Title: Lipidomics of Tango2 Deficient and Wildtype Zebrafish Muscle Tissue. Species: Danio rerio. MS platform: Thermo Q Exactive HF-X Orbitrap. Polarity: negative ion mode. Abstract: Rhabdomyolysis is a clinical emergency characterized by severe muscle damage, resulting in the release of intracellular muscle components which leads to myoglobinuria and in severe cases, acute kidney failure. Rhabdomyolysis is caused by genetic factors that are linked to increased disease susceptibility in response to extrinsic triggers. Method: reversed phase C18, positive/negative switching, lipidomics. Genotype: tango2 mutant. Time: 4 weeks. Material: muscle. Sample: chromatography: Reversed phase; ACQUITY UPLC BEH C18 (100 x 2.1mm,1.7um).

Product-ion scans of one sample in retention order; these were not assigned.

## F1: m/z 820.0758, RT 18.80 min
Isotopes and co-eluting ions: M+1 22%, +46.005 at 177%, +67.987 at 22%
820.077|10000
218.933|4368
164.182|1403
171.168|1322
627.123|1156
290.868|1130
61.912|1091

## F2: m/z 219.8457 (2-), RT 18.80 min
219.846|10000
201.835|224
160.841|205
202.887|205
129.867|180
201.881|121
184.876|106
159.894|92
161.857|70
158.886|57

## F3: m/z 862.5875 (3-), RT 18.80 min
216.989|10000
216.963|3345
301.704|3318
1756.284|2457
393.819|2281
467.672|1966
243.914|1786

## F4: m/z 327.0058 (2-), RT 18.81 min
327.005|10000
307.000|2324
286.992|874
219.304|411
219.279|312
60.585|200
240.990|182
278.988|161
230.052|142
115.409|133

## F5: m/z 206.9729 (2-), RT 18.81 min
162.982|10000
118.992|5454
206.972|2495
127.870|2341
125.872|1254
163.847|986
162.838|960
75.002|619
174.860|618
159.860|578

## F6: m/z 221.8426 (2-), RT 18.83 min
221.843|10000
162.839|292
215.540|277
204.883|114
203.832|111
161.894|95
202.887|94
176.836|84
177.035|76
186.873|74

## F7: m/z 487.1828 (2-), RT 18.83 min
259.107|10000
73.040|7480
215.522|5054
487.183|4973
215.560|3960
301.709|1766
173.057|1356
215.496|1279
215.588|1153
272.014|1046

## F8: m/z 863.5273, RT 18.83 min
60.943|10000
702.603|6127
213.014|5638
241.180|3534
106.854|3360

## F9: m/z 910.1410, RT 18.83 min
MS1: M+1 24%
910.134|10000
701.964|7651
895.374|5601
602.705|5054
77.033|4473

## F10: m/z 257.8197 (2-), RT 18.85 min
221.842|10000
219.846|5083
257.821|315

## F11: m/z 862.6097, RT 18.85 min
701.686|10000
60.941|9419
213.014|5365
280.209|4633
211.196|4621
435.025|4287
377.069|3858
101.004|3824

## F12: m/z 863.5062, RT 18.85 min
218.126|10000
218.099|8100
213.014|4922
736.015|3537
329.213|3219
296.884|3004
251.953|2996
155.119|2941
78.921|2894
129.150|2803

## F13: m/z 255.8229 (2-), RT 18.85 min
219.846|10000
217.850|218
218.105|209

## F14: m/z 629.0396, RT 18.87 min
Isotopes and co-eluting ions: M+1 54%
629.040|10000
217.267|389
217.240|274
609.036|252
501.017|172
461.008|100
521.025|97
67.949|94
261.848|86

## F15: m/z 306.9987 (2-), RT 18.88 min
307.000|10000
286.992|2455
266.989|577
219.078|550
219.053|424
60.591|381
214.926|284
247.001|213
125.153|207
304.299|200

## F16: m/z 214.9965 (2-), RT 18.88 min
125.872|10000
157.862|3223
182.859|2104
214.993|1709
194.987|1203
126.881|867
219.081|644
166.993|614
159.043|552
122.893|480

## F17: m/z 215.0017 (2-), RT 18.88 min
125.872|10000
157.862|3176
182.859|1937
194.988|1079
126.880|959
219.065|835
166.993|667
122.894|527
159.043|442
170.871|408

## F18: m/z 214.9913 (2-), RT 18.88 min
125.872|10000
157.863|2959
182.859|1844
214.993|1841
194.988|1168
126.880|929
166.993|881
219.062|760
122.894|562
170.870|511

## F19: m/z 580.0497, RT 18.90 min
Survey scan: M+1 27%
580.050|10000
367.035|834
219.072|286
491.045|215
560.045|215
559.036|179
404.854|69
76.937|66
471.028|64
347.038|54

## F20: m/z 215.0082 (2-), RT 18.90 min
125.872|10000
157.863|3208
182.860|1693
194.987|979
219.060|731
166.992|595
170.870|542
126.881|437
159.042|376
122.893|353

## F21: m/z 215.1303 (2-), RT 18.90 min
125.873|10000
157.863|2979
182.860|1183
194.987|773
126.880|709
166.992|637
219.064|608
122.894|436
215.129|428
170.870|381

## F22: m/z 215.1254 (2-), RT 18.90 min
125.873|10000
157.863|3108
182.860|1270
194.988|895
126.880|753
219.061|648
122.893|434
170.870|399
166.992|370
215.129|308

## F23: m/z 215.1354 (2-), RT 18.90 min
125.873|10000
157.863|2947
182.859|1221
126.880|784
194.987|686
219.049|521
170.871|349
122.894|329
166.993|317
80.916|229

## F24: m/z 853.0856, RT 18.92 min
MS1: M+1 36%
853.088|10000
301.707|2401
213.015|2179
60.944|1472
701.995|1212
297.309|948
167.837|917
251.914|844

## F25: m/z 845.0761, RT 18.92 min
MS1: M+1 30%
845.075|10000
60.943|5669
563.732|3416
369.726|3110
202.983|3057

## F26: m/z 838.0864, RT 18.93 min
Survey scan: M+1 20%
838.084|10000
60.942|3770
702.419|3101
60.945|2688
814.953|2054
106.075|1974
150.924|1663

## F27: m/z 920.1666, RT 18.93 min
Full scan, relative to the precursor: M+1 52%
218.954|10000
920.166|6655
297.051|2629
522.795|2375
114.865|2152

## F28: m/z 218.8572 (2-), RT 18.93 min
174.990|10000
129.867|7253
198.982|6403
201.835|6344
160.842|5868
175.037|4228
158.893|4161
61.987|4022
178.993|3867
184.876|3853

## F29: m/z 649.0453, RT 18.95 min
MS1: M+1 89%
649.046|10000
435.023|1703
213.014|374
629.033|279
60.942|266
367.019|197
347.012|185
580.051|159
481.004|111
615.330|108

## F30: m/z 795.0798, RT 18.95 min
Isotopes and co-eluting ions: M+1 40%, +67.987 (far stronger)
795.082|10000
301.699|2311
763.159|2231
532.578|2109
99.947|2079
284.689|2046
549.166|2025
118.078|2001
137.095|1770
135.876|1650
